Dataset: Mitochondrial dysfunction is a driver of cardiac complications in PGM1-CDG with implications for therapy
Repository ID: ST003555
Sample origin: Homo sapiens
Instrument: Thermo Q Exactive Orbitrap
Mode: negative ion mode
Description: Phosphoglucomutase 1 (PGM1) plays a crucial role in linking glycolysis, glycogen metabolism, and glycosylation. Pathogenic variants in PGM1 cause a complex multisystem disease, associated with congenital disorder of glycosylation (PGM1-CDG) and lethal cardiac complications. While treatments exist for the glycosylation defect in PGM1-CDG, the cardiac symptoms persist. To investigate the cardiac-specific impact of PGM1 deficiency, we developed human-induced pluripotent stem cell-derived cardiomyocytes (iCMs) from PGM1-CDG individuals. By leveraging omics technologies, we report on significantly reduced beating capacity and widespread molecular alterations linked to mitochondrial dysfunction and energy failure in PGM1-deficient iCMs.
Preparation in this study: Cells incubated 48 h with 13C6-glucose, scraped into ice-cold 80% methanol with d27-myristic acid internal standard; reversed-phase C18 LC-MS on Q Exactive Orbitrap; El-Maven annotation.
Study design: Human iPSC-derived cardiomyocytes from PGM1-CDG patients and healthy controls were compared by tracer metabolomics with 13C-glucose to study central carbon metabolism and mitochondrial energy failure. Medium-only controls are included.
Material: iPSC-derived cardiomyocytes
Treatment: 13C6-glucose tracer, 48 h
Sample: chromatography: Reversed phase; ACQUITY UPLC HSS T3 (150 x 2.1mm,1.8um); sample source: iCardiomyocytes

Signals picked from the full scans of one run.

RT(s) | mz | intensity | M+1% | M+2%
561 | 132.030 | 5.0e5 | - | -
561 | 171.007 | 7.6e6 | 4 | -
562 | 103.040 | 1.3e7 | - | -
562 | 174.038 | 7.6e6 | - | -
562 | 174.017 | 4.6e6 | - | -
562 | 341.025 | 7.5e5 | - | -
562 | 211.993 | 3.9e6 | - | -
562 | 218.064 | 7.2e5 | - | -
562 | 201.017 | 5.0e5 | - | -
564 | 103.040 | 1.3e7 | - | -
565 | 235.974 | 5.0e6 | - | -
565 | 99.009 | 1.1e6 | - | -
565 | 256.041 | 5.0e5 | - | -
565 | 189.864 | 4.8e5 | - | -
565 | 211.929 | 6.9e5 | - | -
565 | 208.983 | 4.9e5 | - | -
566 | 217.003 | 1.5e6 | - | -
566 | 212.910 | 7.5e5 | - | -
566 | 156.925 | 6.0e5 | - | -
567 | 202.033 | 1.3e6 | - | -
567 | 238.969 | 5.1e5 | - | -
567 | 154.928 | 2.0e6 | - | -
567 | 216.928 | 1.8e6 | - | -
567 | 174.947 | 7.5e5 | - | -
567 | 280.168 | 6.9e5 | - | -
567 | 210.931 | 5.5e5 | - | -
568 | 87.009 | 1.6e7 | - | -
568 | 234.976 | 9.4e6 | - | -
568 | 155.002 | 7.4e6 | - | -
568 | 235.974 | 5.4e6 | - | -
568 | 178.973 | 5.4e6 | - | -
568 | 236.971 | 3.6e6 | - | -
568 | 194.095 | 1.8e6 | 12 | 34
568 | 213.908 | 1.1e6 | - | -
568 | 130.957 | 8.3e5 | - | -
568 | 298.142 | 7.6e5 | - | -
568 | 271.940 | 5.1e5 | - | -
569 | 171.028 | 9.1e5 | - | -
570 | 80.917 | 1.1e6 | - | -
572 | 208.950 | 7.7e5 | - | -
572 | 78.919 | 8.3e5 | - | -
572 | 235.979 | 6.1e5 | - | -
572 | 173.046 | 5.3e5 | - | -
573 | 99.009 | 1.1e6 | - | -
575 | 103.040 | 1.6e7 | - | -
575 | 428.042 | 5.9e5 | - | -
575 | 179.067 | 5.6e5 | - | -
576 | 119.035 | 7.1e6 | - | -
576 | 75.009 | 3.1e6 | - | -
576 | 91.031 | 2.3e6 | - | -
576 | 307.074 | 7.5e5 | - | -
577 | 306.066 | 7.0e5 | - | -
579 | 306.083 | 5.8e5 | - | -
579 | 100.004 | 5.6e5 | - | -
580 | 404.053 | 5.3e6 | - | -
580 | 220.093 | 5.1e6 | 8 | -
580 | 311.082 | 1.3e6 | - | -
580 | 426.035 | 1.2e6 | - | -
580 | 322.071 | 5.8e5 | - | -
581 | 330.064 | 5.0e6 | - | -
581 | 406.060 | 2.5e6 | 44 | -
581 | 272.089 | 1.4e6 | - | -
581 | 618.178 | 1.3e6 | - | -
581 | 99.009 | 1.1e6 | - | -
581 | 360.123 | 8.8e5 | - | -
581 | 307.074 | 8.6e5 | - | -
581 | 620.184 | 5.8e5 | 60 | 29
581 | 362.993 | 5.8e5 | 24 | -
581 | 362.129 | 5.0e5 | - | -
582 | 328.058 | 1.1e7 | 22 | 5
582 | 613.161 | 2.8e6 | 41 | -
582 | 331.068 | 2.2e6 | - | -
582 | 332.071 | 1.9e6 | - | -
582 | 312.085 | 1.2e6 | - | -
582 | 408.067 | 9.8e5 | - | -
582 | 361.995 | 5.1e5 | - | -
583 | 311.093 | 1.5e7 | 21 | 8
583 | 615.168 | 2.9e6 | 63 | -
583 | 617.174 | 2.0e6 | - | -
583 | 637.149 | 9.2e5 | 54 | -
583 | 635.143 | 8.4e5 | - | -
583 | 274.095 | 6.8e5 | - | -
583 | 338.066 | 6.4e5 | - | -
583 | 409.070 | 5.6e5 | - | -
583 | 406.001 | 8.3e5 | 23 | -
583 | 619.181 | 8.2e5 | - | -
583 | 639.156 | 6.4e5 | 65 | -
583 | 95.952 | 4.8e5 | - | -
584 | 310.079 | 3.1e6 | - | -
584 | 91.031 | 1.8e6 | - | -
584 | 405.057 | 1.1e6 | - | -
584 | 333.075 | 1.0e6 | - | -
584 | 304.060 | 9.5e5 | - | -
584 | 306.085 | 9.4e5 | 20 | 22
584 | 307.074 | 9.1e5 | - | -
584 | 308.092 | 5.4e5 | - | -
585 | 99.009 | 9.1e5 | - | -
587 | 110.985 | 3.8e6 | - | -
587 | 354.060 | 7.4e5 | 21 | -
587 | 149.056 | 2.5e6 | 9 | 14
590 | 155.002 | 8.6e6 | - | -
590 | 146.046 | 2.6e6 | - | -
591 | 117.929 | 4.9e6 | 7 | -
591 | 122.025 | 4.8e6 | - | -
591 | 114.934 | 2.4e6 | - | -
591 | 171.030 | 1.8e6 | 8 | -
591 | 99.009 | 1.1e6 | - | -
591 | 179.056 | 6.9e5 | - | -
591 | 158.939 | 5.8e5 | - | -
591 | 169.062 | 5.3e5 | - | -
591 | 140.012 | 2.4e6 | - | -
591 | 237.871 | 7.0e5 | - | -
591 | 346.295 | 6.5e5 | - | -
591 | 222.999 | 6.2e5 | - | -
593 | 206.968 | 1.7e6 | - | -
593 | 184.986 | 8.0e5 | - | -
593 | 238.870 | 7.8e5 | - | -
593 | 234.872 | 6.4e5 | - | -
594 | 155.002 | 9.1e6 | - | -
594 | 160.062 | 7.9e6 | 6 | 17
594 | 127.001 | 2.2e6 | - | -
594 | 201.026 | 1.2e6 | - | -
594 | 116.035 | 1.0e6 | - | -
594 | 216.854 | 6.6e5 | - | -
594 | 240.871 | 1.1e6 | - | -
594 | 317.976 | 8.7e5 | - | -
594 | 316.978 | 6.1e5 | - | -
595 | 260.976 | 6.1e5 | - | -
595 | 130.944 | 1.1e7 | - | -
595 | 300.127 | 1.3e6 | - | -
596 | 98.025 | 8.5e5 | - | -
596 | 158.893 | 6.6e5 | - | -
596 | 156.991 | 1.1e6 | - | -
599 | 161.914 | 8.2e6 | - | -
601 | 177.012 | 9.9e5 | - | -
601 | 237.950 | 9.7e5 | - | -
601 | 146.966 | 6.6e6 | - | -
601 | 143.992 | 4.6e6 | - | -
601 | 181.947 | 1.8e6 | - | -
601 | 159.965 | 1.5e6 | - | -
601 | 159.919 | 5.1e5 | - | -
602 | 296.056 | 6.4e5 | - | -
603 | 87.009 | 1.7e7 | - | -
604 | 188.018 | 1.2e6 | - | -
604 | 200.859 | 5.2e5 | - | -
605 | 92.035 | 1.0e7 | - | -
606 | 103.040 | 1.6e7 | - | -
606 | 130.944 | 1.0e7 | - | -
607 | 376.208 | 5.1e5 | - | -
608 | 130.944 | 1.0e7 | - | -
609 | 146.966 | 6.7e6 | - | -
609 | 124.984 | 4.0e6 | - | -
609 | 161.914 | 1.0e7 | - | -
609 | 326.193 | 2.4e6 | 13 | -
609 | 162.914 | 1.2e6 | - | -
610 | 171.986 | 3.7e6 | 4 | -
612 | 90.019 | 1.4e7 | - | -
614 | 130.051 | 1.5e6 | - | -
614 | 133.061 | 1.5e6 | - | -
615 | 130.944 | 1.1e7 | - | -
615 | 92.035 | 1.0e7 | - | -
616 | 174.996 | 2.1e6 | - | -
616 | 229.012 | 1.0e6 | - | -
620 | 130.944 | 1.1e7 | - | -
620 | 200.017 | 2.8e6 | 4 | 6
620 | 158.893 | 7.2e5 | - | -
620 | 186.007 | 7.1e5 | - | -
621 | 209.978 | 1.6e6 | - | -
621 | 216.048 | 1.1e6 | - | -
621 | 187.996 | 1.0e6 | - | -
621 | 254.025 | 6.2e5 | - | -
623 | 172.022 | 7.1e6 | - | -
623 | 89.016 | 2.7e6 | 5 | -
624 | 203.027 | 2.9e6 | - | -
624 | 667.620 | 6.8e5 | - | -
624 | 667.119 | 5.3e6 | 27 | 21
624 | 669.627 | 1.5e6 | 78 | -
624 | 671.132 | 9.7e5 | - | -
625 | 672.135 | 3.4e6 | 21 | 7
625 | 662.102 | 1.4e6 | 34 | 32
625 | 666.115 | 8.6e5 | 44 | -
625 | 665.112 | 7.3e5 | - | -
625 | 668.624 | 6.0e5 | - | -
627 | 130.944 | 1.2e7 | - | -
630 | 199.038 | 1.4e6 | - | -
631 | 164.896 | 7.7e5 | - | -
633 | 161.894 | 8.1e5 | - | -
633 | 158.893 | 7.8e5 | - | -
634 | 159.894 | 1.3e6 | - | -
634 | 142.051 | 6.8e5 | - | -
634 | 99.926 | 2.9e6 | - | -
634 | 138.068 | 7.7e5 | - | -
635 | 130.944 | 1.3e7 | - | -
636 | 155.002 | 1.0e7 | - | -
636 | 104.044 | 1.2e6 | 16 | -
636 | 194.095 | 1.2e6 | - | -
636 | 72.993 | 9.7e5 | - | -
636 | 156.001 | 5.4e5 | - | -
636 | 223.020 | 2.1e6 | - | -
636 | 201.904 | 6.5e5 | - | -
